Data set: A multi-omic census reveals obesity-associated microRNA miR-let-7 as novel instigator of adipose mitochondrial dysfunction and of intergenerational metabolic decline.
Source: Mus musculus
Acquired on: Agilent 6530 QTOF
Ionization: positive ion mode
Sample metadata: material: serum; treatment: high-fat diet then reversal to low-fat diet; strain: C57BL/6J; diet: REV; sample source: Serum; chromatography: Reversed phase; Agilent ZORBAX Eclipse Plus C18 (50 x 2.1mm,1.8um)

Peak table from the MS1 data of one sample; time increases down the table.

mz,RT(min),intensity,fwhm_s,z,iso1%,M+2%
118.087,5.47,9.1e2,3,-,-,-
516.298,5.48,1.5e3,3,1,46,-
570.218,5.48,8.0e2,3,-,-,-
500.280,5.48,7.7e2,3,-,-,-
77.039,5.49,3.6e3,7,-,-,-
89.060,5.49,1.4e3,7,-,-,-
114.127,5.51,8.8e2,2,-,-,-
160.133,5.51,7.2e2,2,-,-,-
263.089,5.52,3.6e3,2,-,-,-
177.095,5.52,2.3e3,1,-,-,-
241.107,5.52,2.2e3,2,-,-,-
205.086,5.52,1.3e3,2,-,-,-
103.052,5.52,8.9e2,5,-,-,-
122.062,5.54,2.2e3,5,-,-,-
190.086,5.54,1.7e3,1,-,-,-
147.079,5.54,9.9e2,5,-,-,-
207.065,5.54,1.8e3,2,-,-,-
623.243,5.56,2.2e3,2,-,-,-
285.135,5.56,1.8e3,2,-,-,-
200.238,5.56,1.4e3,2,-,-,-
203.070,5.56,1.6e3,1,-,-,-
175.075,5.56,7.6e2,2,-,-,-
122.059,5.57,1.8e3,3,-,-,-
373.123,5.59,1.1e3,2,-,-,-
491.286,5.61,3.5e3,2,1,34,-
199.133,5.61,7.9e2,2,-,-,-
395.167,5.61,4.2e3,2,1,20,31
417.152,5.61,9.3e2,2,-,-,-
300.199,5.61,8.6e2,2,-,-,-
573.270,5.62,2.0e3,2,1,44,-
300.288,5.62,1.1e3,2,-,-,-
535.310,5.62,1.3e3,2,-,-,-
617.296,5.62,7.2e2,1,-,-,-
358.128,5.63,4.1e3,2,1,17,-
434.238,5.63,3.9e3,2,1,27,-
439.191,5.63,2.2e3,2,1,31,-
601.318,5.63,2.2e3,2,1,38,-
374.103,5.63,1.1e3,4,-,-,-
118.085,5.63,9.1e2,3,-,-,-
640.392,5.63,3.3e3,2,1,39,-
158.005,5.63,1.0e3,4,-,-,-
227.128,5.63,7.8e2,10,-,-,-
245.196,5.64,1.5e3,2,-,-,-
483.212,5.64,1.3e3,2,-,-,-
114.066,5.64,1.2e3,6,-,-,-
684.418,5.64,9.1e2,2,-,-,-
227.177,5.64,8.7e2,2,-,-,-
367.173,5.65,1.5e3,4,-,-,-
522.290,5.65,9.4e2,3,-,-,-
235.097,5.65,2.9e3,2,-,-,-
217.091,5.65,1.1e3,1,-,-,-
395.160,5.65,7.4e2,4,-,-,-
407.175,5.66,9.9e2,3,-,-,-
527.232,5.66,9.7e2,2,1,39,-
191.104,5.66,2.8e3,3,-,-,-
202.145,5.66,1.9e3,1,-,-,-
109.100,5.66,1.2e3,2,-,-,-
249.111,5.66,9.6e2,8,-,-,-
169.122,5.67,2.1e3,3,-,-,-
121.140,5.67,1.3e3,5,-,-,-
151.111,5.67,1.1e3,8,-,-,-
130.051,5.67,1.1e3,2,-,-,-
158.001,5.68,9.6e2,3,-,-,-
441.293,5.68,7.8e2,8,-,-,-
205.087,5.68,1.0e3,2,-,-,-
149.021,5.69,1.8e3,1,-,-,-
314.303,5.69,1.6e3,2,-,-,-
209.081,5.69,1.3e3,2,-,-,-
143.034,5.69,9.0e2,15,-,-,-
315.176,5.70,1.1e3,4,-,-,-
89.507,5.70,1.5e3,9,-,-,-
419.312,5.70,9.1e2,5,-,-,-
527.221,5.70,8.0e2,14,-,-,-
483.203,5.71,8.3e2,9,-,-,-
373.271,5.72,3.0e3,2,1,27,-
230.248,5.72,3.4e3,2,-,-,-
224.126,5.73,1.6e3,2,-,-,-
277.143,5.73,1.0e3,11,-,-,-
194.088,5.73,8.7e2,2,-,-,-
290.269,5.73,4.0e3,2,1,26,-
923.013,5.73,1.9e3,17,1,28,-
293.141,5.73,8.8e2,4,-,-,-
114.065,5.74,1.2e3,4,-,-,-
512.337,5.74,7.3e2,3,-,-,-
342.170,5.76,1.0e3,3,-,-,-
185.116,5.76,8.7e2,2,-,-,-
388.198,5.76,8.1e2,2,-,-,-
455.226,5.76,7.3e2,2,-,-,-
328.321,5.77,1.5e3,2,-,-,-
432.219,5.77,1.1e3,2,-,-,-
175.033,5.77,7.8e2,3,-,-,-
373.272,5.78,1.3e3,2,-,-,-
476.256,5.78,8.2e2,2,-,-,-
320.186,5.79,3.2e3,4,-,-,-
130.157,5.79,1.0e3,4,-,-,-
125.986,5.81,1.2e3,26,-,-,-
293.137,5.81,9.2e2,9,-,-,-
223.986,5.81,9.1e2,2,-,-,-
200.236,5.81,2.3e3,2,-,-,-
121.173,5.81,8.0e2,2,-,-,-
136.052,5.81,7.7e2,11,-,-,-
263.124,5.81,7.3e2,2,-,-,-
97.969,5.82,7.6e2,14,-,-,-
182.983,5.82,2.0e3,34,-,-,-
136.048,5.82,9.0e2,21,-,-,-
345.275,5.82,7.9e2,1,-,-,-
420.311,5.83,7.5e2,3,-,-,-
223.167,5.83,1.1e3,2,-,-,-
213.147,5.83,9.6e2,2,-,-,-
156.040,5.84,8.2e2,4,-,-,-
276.160,5.85,2.0e3,2,-,-,-
223.991,5.85,7.0e2,3,-,-,-
272.259,5.86,2.6e3,2,-,-,-
214.253,5.86,2.3e3,2,-,-,-
143.034,5.86,8.5e2,13,-,-,-
141.958,5.87,2.9e3,37,-,-,-
391.283,5.87,2.8e3,2,-,-,-
381.250,5.88,2.7e3,3,-,-,-
420.302,5.88,8.1e2,4,-,-,-
122.054,5.89,2.9e3,86,-,-,-
274.273,5.89,7.0e2,4,-,-,-
89.507,5.89,1.8e3,17,-,-,-
320.187,5.89,1.3e3,2,-,-,-
175.074,5.90,7.9e2,3,-,-,-
471.181,5.90,7.1e2,3,-,-,-
451.195,5.91,1.5e3,7,-,-,-
332.208,5.91,7.8e2,5,-,-,-
524.367,5.92,8.9e2,7,1,49,-
684.163,5.92,7.4e2,2,-,-,-
121.139,5.93,1.4e3,17,-,-,-
106.086,5.93,1.0e3,16,-,-,-
352.223,5.93,3.5e3,2,1,20,-
140.068,5.93,2.2e3,21,-,-,-
353.223,5.94,9.1e2,1,-,-,-
274.270,5.95,7.8e2,5,-,-,-
125.986,5.95,1.3e3,17,-,-,-
98.983,5.95,7.5e2,4,-,-,-
199.169,5.96,1.5e3,2,-,-,-
575.144,5.96,1.0e3,4,-,-,-
223.167,5.96,7.6e2,2,-,-,-
274.145,5.97,3.4e3,3,-,-,-
276.160,5.97,1.1e3,3,-,-,-
376.237,5.97,6.9e2,2,-,-,-
515.204,5.97,1.3e3,5,-,-,-
441.296,5.98,1.9e3,11,1,33,-
464.284,5.98,9.0e2,5,-,-,-
213.146,5.98,1.6e3,2,-,-,-
339.178,5.99,1.3e3,2,-,-,-
317.197,5.99,1.6e3,2,-,-,-
299.189,5.99,8.6e2,3,-,-,-
302.140,6.00,2.0e3,2,-,-,-
492.281,6.00,1.2e3,2,-,-,-
227.129,6.00,9.5e2,6,-,-,-
149.023,6.00,9.2e2,3,-,-,-
404.229,6.01,3.4e3,2,-,-,-
448.252,6.01,2.4e3,2,-,-,-
583.256,6.02,1.4e3,2,-,-,-
457.272,6.02,8.1e2,9,-,-,-
368.207,6.02,1.0e3,6,-,-,-
619.168,6.03,2.0e3,3,1,40,-
223.168,6.03,8.6e2,3,-,-,-
227.123,6.03,8.1e2,2,-,-,-
321.132,6.03,3.0e3,1,-,-,-
581.212,6.03,1.6e3,3,-,-,-
133.100,6.03,1.0e3,2,-,-,-
318.300,6.03,9.9e2,3,-,-,-
317.186,6.03,9.3e2,3,-,-,-
571.250,6.03,7.8e2,8,-,-,-
263.130,6.04,3.2e3,2,-,-,-
250.178,6.04,3.4e3,4,-,-,-
228.194,6.05,3.2e3,4,1,22,-
277.109,6.05,2.6e3,2,-,-,-
272.150,6.05,2.4e3,3,-,-,-
251.126,6.06,9.7e2,2,-,-,-
233.116,6.06,1.1e3,3,-,-,-
274.144,6.07,1.4e3,3,-,-,-
625.240,6.07,1.4e3,3,-,-,-
620.284,6.07,1.1e3,3,1,43,-
121.170,6.07,8.5e2,13,-,-,-
272.256,6.08,2.0e3,2,-,-,-
663.197,6.08,1.4e3,4,1,38,-
378.242,6.08,3.8e3,2,1,21,-
691.248,6.10,3.3e3,3,1,41,-
279.098,6.10,1.8e3,2,-,-,-
301.078,6.10,1.6e3,2,-,-,-
342.372,6.10,1.8e3,8,-,-,-
664.309,6.10,7.5e2,3,-,-,-
270.317,6.11,2.5e3,3,-,-,-
669.268,6.11,9.0e2,4,-,-,-
223.988,6.11,8.6e2,10,-,-,-
155.106,6.11,2.1e3,2,-,-,-
735.271,6.11,1.2e3,4,1,30,-
524.371,6.11,1.2e3,30,-,-,-
109.099,6.12,8.9e2,2,-,-,-
125.988,6.12,8.7e2,6,-,-,-
195.175,6.13,3.3e3,2,-,-,-
391.282,6.13,7.4e2,4,-,-,-
426.323,6.14,3.5e3,3,-,-,-
355.263,6.14,2.3e3,2,-,-,-
177.163,6.14,1.8e3,2,-,-,-
239.162,6.14,7.4e2,2,-,-,-
349.193,6.14,7.0e2,3,-,-,-
261.149,6.15,1.5e3,2,-,-,-
366.240,6.15,1.1e3,3,-,-,-
233.156,6.15,1.0e3,2,-,-,-
104.109,6.15,7.9e2,3,-,-,-
90.508,6.15,7.2e2,12,-,-,-
121.140,6.16,1.5e3,11,-,-,-
500.300,6.16,7.2e2,3,-,-,-
247.133,6.16,1.8e3,3,-,-,-
219.138,6.16,1.3e3,2,-,-,-
156.042,6.16,9.0e2,18,-,-,-
343.377,6.17,8.2e2,1,-,-,-
145.984,6.17,9.3e2,9,-,-,-
100.156,6.17,8.6e2,6,-,-,-
106.085,6.19,7.6e2,3,-,-,-
255.162,6.20,3.6e3,2,-,-,-
272.185,6.20,1.7e3,2,-,-,-
357.280,6.21,9.9e2,3,-,-,-
167.108,6.21,8.5e2,3,-,-,-
140.068,6.21,2.2e3,22,-,-,-
409.227,6.22,1.5e3,6,-,-,-
943.986,6.22,7.6e2,17,-,-,-
276.161,6.23,1.7e3,2,-,-,-
228.271,6.23,9.4e2,3,-,-,-
351.210,6.23,7.5e2,5,-,-,-
145.078,6.23,7.3e2,2,-,-,-
182.975,6.24,8.1e2,4,-,-,-
342.374,6.24,3.9e3,3,1,30,-
923.013,6.24,2.1e3,62,-,-,-
480.232,6.25,7.9e2,5,-,-,-
487.175,6.25,1.2e3,3,-,-,-
261.146,6.26,2.5e3,5,-,-,-
188.071,6.26,2.3e3,2,-,-,-
106.087,6.26,7.9e2,5,-,-,-
261.149,6.26,2.5e3,5,-,-,-
241.182,6.26,1.1e3,2,-,-,-
145.986,6.26,8.0e2,4,-,-,-
136.053,6.27,7.1e2,2,-,-,-
59.060,6.27,7.0e2,5,-,-,-
479.226,6.27,2.2e3,7,-,-,-
409.237,6.27,7.2e2,1,-,-,-
495.201,6.28,1.1e3,7,-,-,-
294.172,6.28,1.0e3,3,-,-,-
397.187,6.29,7.0e2,2,-,-,-
114.067,6.29,1.9e3,66,-,-,-
330.333,6.29,1.2e3,3,-,-,-
367.208,6.29,7.2e2,2,-,-,-
184.984,6.30,7.3e2,10,-,-,-
195.172,6.30,1.5e3,2,-,-,-
262.148,6.30,9.3e2,4,-,-,-
442.300,6.31,1.6e3,11,-,-,-
409.277,6.31,2.1e3,2,-,-,-
279.159,6.32,1.9e3,6,-,-,-
106.083,6.32,7.4e2,2,-,-,-
274.273,6.32,7.1e2,6,-,-,-
136.048,6.33,7.5e2,5,-,-,-
249.203,6.33,2.2e3,3,-,-,-
249.112,6.33,1.4e3,2,-,-,-
271.188,6.34,3.0e3,2,-,-,-
113.059,6.34,8.5e2,2,-,-,-
421.322,6.34,8.3e2,3,-,-,-
309.133,6.35,2.4e3,3,-,-,-
249.207,6.35,2.1e3,3,-,-,-
304.176,6.35,1.8e3,2,-,-,-
182.975,6.35,7.6e2,2,-,-,-
172.170,6.36,1.0e3,3,-,-,-
342.372,6.36,2.4e3,3,-,-,-
158.963,6.36,7.2e2,24,-,-,-
136.052,6.37,9.2e2,5,-,-,-
362.246,6.37,7.7e2,3,-,-,-
402.239,6.38,2.0e3,3,-,-,-
345.226,6.38,1.8e3,2,-,-,-
263.130,6.38,2.8e3,2,-,-,-
182.982,6.38,8.4e2,2,-,-,-
130.159,6.39,1.3e3,15,-,-,-
418.276,6.39,8.3e2,6,-,-,-
418.283,6.40,8.9e2,4,-,-,-
482.222,6.40,7.8e2,2,-,-,-
440.207,6.40,7.1e2,3,-,-,-
402.356,6.40,3.7e3,2,-,-,-
439.209,6.40,2.2e3,4,-,-,-
351.208,6.41,8.6e2,4,-,-,-
222.187,6.41,1.5e3,1,-,-,-
259.128,6.41,7.4e2,2,-,-,-
311.188,6.42,3.3e3,1,-,-,-
245.078,6.42,2.0e3,2,-,-,-
487.170,6.42,1.4e3,6,1,39,-
223.990,6.42,1.2e3,27,-,-,-
81.070,6.42,8.4e2,4,-,-,-
333.190,6.42,6.9e2,4,-,-,-
482.217,6.42,6.9e2,6,-,-,-
332.330,6.43,4.0e3,2,1,31,-
473.134,6.43,3.0e3,2,-,-,-
227.198,6.43,1.7e3,2,-,-,-
137.131,6.43,1.5e3,2,-,-,-
452.207,6.43,1.7e3,2,-,-,-
493.241,6.43,1.4e3,3,-,-,-
605.221,6.43,8.7e2,2,-,-,-
526.392,6.43,7.9e2,4,-,-,-
438.346,6.45,8.6e2,3,-,-,-
524.374,6.45,7.6e2,3,-,-,-
482.371,6.45,1.1e3,3,-,-,-
438.339,6.45,9.1e2,3,-,-,-
158.152,6.45,8.4e2,4,-,-,-
468.309,6.46,2.7e3,3,1,25,-
425.152,6.46,3.5e3,2,-,-,-
269.179,6.46,1.1e3,4,-,-,-
243.136,6.46,9.6e2,4,-,-,-
394.311,6.46,8.9e2,4,-,-,-
490.292,6.46,7.7e2,2,-,-,-
485.189,6.46,7.5e2,5,-,-,-
279.094,6.47,1.5e3,2,-,-,-
118.086,6.47,1.3e3,45,-,-,-
147.984,6.47,8.0e2,4,-,-,-
127.148,6.47,7.0e2,8,-,-,-
145.079,6.48,1.1e3,13,-,-,-
255.195,6.48,8.6e2,2,-,-,-
542.318,6.48,7.4e2,3,-,-,-
261.148,6.48,7.1e2,3,-,-,-
90.508,6.48,7.3e2,10,-,-,-
351.211,6.49,7.8e2,9,-,-,-
335.220,6.49,7.1e2,3,-,-,-
136.048,6.49,6.9e2,4,-,-,-
382.271,6.49,2.9e3,3,-,-,-
511.098,6.50,8.9e2,2,-,-,-
158.156,6.50,7.0e2,2,-,-,-
635.313,6.51,8.5e2,3,-,-,-
184.987,6.51,7.9e2,7,-,-,-
147.079,6.51,7.8e2,2,-,-,-
227.126,6.51,2.1e3,11,-,-,-
335.216,6.52,7.8e2,6,-,-,-
300.288,6.52,8.7e2,2,-,-,-
228.269,6.53,1.7e3,29,-,-,-
195.139,6.53,1.1e3,2,-,-,-
616.464,6.53,7.3e2,3,-,-,-
512.335,6.53,1.3e3,2,-,-,-
337.231,6.53,1.1e3,6,-,-,-
342.376,6.53,9.8e2,6,-,-,-
257.304,6.53,7.3e2,16,-,-,-
130.161,6.54,1.3e3,6,-,-,-
508.264,6.54,1.2e3,4,1,52,-
518.322,6.54,1.1e3,2,-,-,-
521.259,6.54,1.1e3,4,-,-,-
267.163,6.54,1.0e3,3,-,-,-
143.032,6.54,9.8e2,13,-,-,-
423.202,6.54,2.6e3,1,-,-,-
503.164,6.54,1.0e3,2,-,-,-
362.339,6.54,9.8e2,7,-,-,-
458.274,6.54,8.9e2,11,-,-,-
132.102,6.54,7.0e2,5,-,-,-
361.347,6.54,6.9e2,4,-,-,-
360.339,6.55,2.5e3,6,-,-,-
507.255,6.55,1.4e3,4,-,-,-
122.095,6.55,9.6e2,6,-,-,-
362.334,6.55,8.7e2,4,-,-,-
523.239,6.55,7.5e2,7,-,-,-
293.176,6.56,1.2e3,6,-,-,-
507.261,6.56,1.1e3,5,-,-,-
305.175,6.56,2.2e3,2,1,23,-
457.272,6.56,2.1e3,19,-,-,-
283.194,6.56,1.3e3,3,-,-,-
471.177,6.57,1.6e3,2,-,-,-
502.168,6.57,1.3e3,4,-,-,-
559.228,6.57,8.9e2,2,1,49,-
227.129,6.57,2.0e3,8,-,-,-
487.174,6.57,1.2e3,4,-,-,-
205.146,6.57,7.0e2,6,-,-,-
217.109,6.58,8.6e2,3,-,-,-
406.209,6.58,7.8e2,4,-,-,-
293.182,6.58,1.1e3,3,-,-,-
145.113,6.58,7.7e2,3,-,-,-
333.205,6.58,7.7e2,4,-,-,-
158.155,6.59,6.9e2,8,-,-,-
360.354,6.59,1.3e3,2,-,-,-
335.217,6.59,9.0e2,3,-,-,-
422.322,6.59,6.9e2,8,-,-,-
153.126,6.60,1.0e3,4,-,-,-
156.040,6.60,7.1e2,4,-,-,-
397.257,6.60,7.0e2,5,-,-,-
121.139,6.61,1.5e3,6,-,-,-
331.225,6.61,6.9e2,3,-,-,-
516.305,6.61,4.0e3,3,1,33,-
173.083,6.61,6.9e2,5,-,-,-
136.050,6.62,8.6e2,14,-,-,-
274.276,6.62,8.5e2,3,-,-,-
184.983,6.62,8.5e2,4,-,-,-
140.068,6.63,1.5e3,6,-,-,-
353.231,6.63,7.7e2,2,-,-,-
209.190,6.63,3.9e3,3,-,-,-
458.278,6.63,9.4e2,10,-,-,-
503.312,6.63,8.3e2,1,-,-,-
369.245,6.63,7.2e2,5,-,-,-
228.268,6.64,1.9e3,2,-,-,-
806.469,6.64,8.4e2,4,-,-,-
312.361,6.64,8.9e2,4,-,-,-
355.264,6.64,7.0e2,2,-,-,-
319.220,6.65,7.0e2,5,-,-,-
457.273,6.65,2.8e3,6,-,-,-
420.481,6.66,9.0e2,3,-,-,-
